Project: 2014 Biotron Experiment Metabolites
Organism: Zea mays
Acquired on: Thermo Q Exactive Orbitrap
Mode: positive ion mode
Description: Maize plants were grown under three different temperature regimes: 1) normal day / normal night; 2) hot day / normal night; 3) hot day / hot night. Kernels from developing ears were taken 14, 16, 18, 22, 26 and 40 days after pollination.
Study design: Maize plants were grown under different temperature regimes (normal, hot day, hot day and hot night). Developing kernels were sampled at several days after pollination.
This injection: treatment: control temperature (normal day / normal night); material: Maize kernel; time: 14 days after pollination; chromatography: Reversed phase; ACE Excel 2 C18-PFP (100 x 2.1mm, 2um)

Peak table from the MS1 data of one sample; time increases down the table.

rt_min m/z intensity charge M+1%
8.57 89.507 1.2e6 - -
8.57 172.133 1.0e6 - -
8.57 256.036 1.4e5 - -
8.57 165.523 1.0e5 - -
8.58 70.013 3.4e5 - -
8.58 113.036 1.9e5 - -
8.59 73.532 2.3e5 - -
8.59 621.108 1.5e5 - -
8.59 245.063 1.4e5 - -
8.59 195.994 3.0e5 - -
8.59 99.014 1.9e5 - -
8.60 209.052 2.2e5 2 23
8.60 320.113 4.6e5 1 24
8.60 244.118 2.1e5 - -
8.61 199.060 3.4e5 1 15
8.61 73.532 2.9e5 - -
8.61 269.565 2.4e5 2 29
8.61 221.042 2.2e5 - -
8.61 229.141 2.0e5 1 15
8.61 522.158 1.7e5 1 19
8.61 177.054 1.3e5 - -
8.62 83.518 1.8e5 - -
8.62 91.028 6.2e5 - -
8.62 70.013 3.5e5 - -
8.63 89.507 1.2e6 - -
8.65 102.012 1.2e5 - -
8.65 102.057 1.1e5 - -
8.65 91.028 6.3e5 - -
8.65 102.046 3.3e5 - -
8.65 128.107 1.0e5 - -
8.66 102.023 2.1e5 - -
8.67 83.518 1.4e5 - -
8.68 148.052 3.3e5 - -
8.68 168.565 1.7e5 - -
8.68 360.106 1.2e5 - -
8.69 70.013 3.8e5 - -
8.69 229.566 3.0e5 2 20
8.69 176.071 1.5e5 - -
8.69 138.495 1.1e5 - -
8.69 89.507 1.2e6 - -
8.69 219.113 2.3e5 - -
8.70 102.062 3.2e5 - -
8.72 233.555 3.2e5 2 22
8.72 369.118 1.2e5 - -
8.72 404.155 1.0e5 1 24
8.72 193.086 1.1e5 - -
8.73 70.013 3.9e5 - -
8.73 73.532 2.5e5 - -
8.73 409.110 1.8e5 1 24
8.75 204.106 3.4e5 1 11
8.76 91.028 6.3e5 - -
8.76 70.013 4.1e5 - -
8.76 111.522 2.7e5 - -
8.76 111.537 3.9e5 - -
8.76 267.157 2.7e5 1 18
8.77 103.032 5.2e5 - -
8.77 106.029 1.8e5 - -
8.77 102.012 1.0e5 - -
8.78 89.507 1.3e6 - -
8.78 165.042 1.8e5 - -
8.79 102.008 3.2e5 - -
8.80 185.024 3.6e5 1 6
8.81 70.013 3.8e5 - -
8.81 102.056 1.3e5 - -
8.82 83.518 1.5e5 - -
8.82 82.020 1.1e5 - -
8.82 89.507 1.3e6 - -
8.82 212.118 1.8e5 - -
8.84 236.126 1.2e5 - -
8.85 167.083 9.4e5 1 6
8.85 91.028 6.8e5 - -
8.85 189.065 1.3e5 - -
8.85 185.539 1.2e5 - -
8.85 291.098 4.5e5 1 15
8.86 82.023 4.2e5 - -
8.86 70.013 3.6e5 - -
8.86 206.053 1.7e5 - -
8.87 89.507 1.3e6 - -
8.87 83.518 1.5e5 - -
8.88 113.036 2.2e5 - -
8.89 91.028 5.8e5 - -
8.91 102.023 2.3e5 - -
8.91 73.532 1.8e5 - -
8.92 91.028 6.0e5 - -
8.92 142.070 4.6e5 - -
8.92 70.013 3.8e5 - -
8.92 208.191 1.6e5 - -
8.92 82.023 4.5e5 - -
8.92 107.071 3.5e5 - -
8.92 83.518 1.6e5 - -
8.92 180.160 1.3e5 - -
8.93 102.056 1.3e5 - -
8.93 320.070 1.0e5 - -
8.93 91.028 6.3e5 - -
8.93 559.157 3.0e5 - -
8.94 140.055 1.7e5 - -
8.95 139.018 9.9e5 - -
8.95 73.532 1.9e5 - -
8.95 146.500 1.1e5 - -
8.95 160.568 1.0e5 - -
8.95 319.568 3.0e5 - -
8.96 222.076 1.4e6 1 11
8.96 244.058 1.1e6 1 13
8.96 171.542 4.5e5 2 17
8.96 179.528 1.2e5 - -
8.96 70.013 3.4e5 - -
8.96 192.055 3.3e5 2 19
8.98 70.013 3.8e5 - -
8.99 102.022 1.9e5 - -
8.99 217.999 1.1e5 - -
8.99 102.007 3.2e5 - -
9.00 89.507 1.2e6 - -
9.02 89.507 1.2e6 - -
9.02 91.028 6.3e5 - -
9.05 89.507 1.2e6 - -
9.05 217.107 3.0e5 - -
9.05 73.532 1.9e5 - -
9.05 239.089 1.2e6 1 10
9.05 169.057 1.4e5 - -
9.06 163.046 2.4e5 - -
9.06 253.178 1.1e5 - -
9.07 110.519 1.8e5 - -
9.07 331.210 1.5e5 1 14
9.08 109.023 8.8e5 - -
9.08 206.115 3.8e5 1 11
9.08 70.013 3.6e5 - -
9.09 109.042 1.4e5 - -
9.09 184.133 2.2e5 - -
9.09 102.056 1.3e5 - -
9.10 91.028 6.0e5 - -
9.11 99.015 1.7e5 - -
9.13 89.507 1.2e6 - -
9.13 129.128 2.1e5 - -
9.13 299.149 1.6e5 - -
9.13 210.078 1.5e5 2 26
9.13 321.131 3.5e5 1 18
9.13 91.025 9.8e4 - -
9.14 70.013 4.1e5 - -
9.15 88.076 1.0e6 - -
9.15 73.532 1.7e5 - -
9.16 70.013 3.6e5 - -
9.16 83.518 1.5e5 - -
9.18 73.532 1.6e5 - -
9.18 91.028 5.9e5 - -
9.18 112.520 1.0e5 - -
9.19 70.013 3.6e5 - -
9.19 102.046 2.5e5 - -
9.19 104.031 1.7e6 - -
9.19 82.023 4.5e5 - -
9.20 82.020 1.0e5 - -
9.22 102.006 2.4e5 - -
9.22 227.591 4.5e5 - -
9.23 195.138 1.5e5 1 19
9.23 119.026 1.1e5 - -
9.24 89.507 1.2e6 - -
9.24 91.028 5.9e5 - -
9.25 110.522 1.1e6 - -
9.25 102.007 3.1e5 - -
9.25 73.532 1.5e5 - -
9.26 171.006 1.6e5 - -
9.27 91.025 1.0e5 - -
9.27 168.016 3.4e5 - -
9.28 89.507 1.2e6 - -
9.28 207.065 3.8e5 1 14
9.28 83.518 1.5e5 - -
9.28 225.076 1.2e6 1 12
9.29 193.555 2.3e5 2 18
9.29 173.042 1.5e5 - -
9.29 73.532 1.4e5 - -
9.30 269.136 1.8e5 - -
9.34 89.507 1.2e6 - -
9.34 155.060 7.4e5 2 13
9.34 188.563 1.6e5 - -
9.34 199.131 1.3e5 - -
9.34 70.013 3.5e5 - -
9.34 175.573 3.2e5 2 20
9.34 102.061 3.1e5 - -
9.37 208.131 2.9e5 - -
9.37 102.056 1.0e5 - -
9.38 91.028 5.9e5 - -
9.38 83.518 1.3e5 - -
9.38 102.013 1.3e5 - -
9.39 186.149 1.8e5 - -
9.40 102.007 3.2e5 - -
9.41 83.518 1.3e5 - -
9.42 73.532 1.6e5 - -
9.43 70.013 3.2e5 - -
9.45 82.023 4.2e5 - -
9.45 90.507 1.6e5 - -
9.45 89.507 1.2e6 - -
9.45 83.518 1.6e5 - -
9.46 183.078 9.9e4 - -
9.47 82.023 4.5e5 - -
9.47 83.518 1.4e5 - -
9.48 102.062 2.9e5 - -
9.48 191.128 1.7e5 - -
9.48 101.061 9.9e4 - -
9.49 89.507 1.2e6 - -
9.51 250.142 1.4e5 - -
9.51 251.162 9.6e5 - -
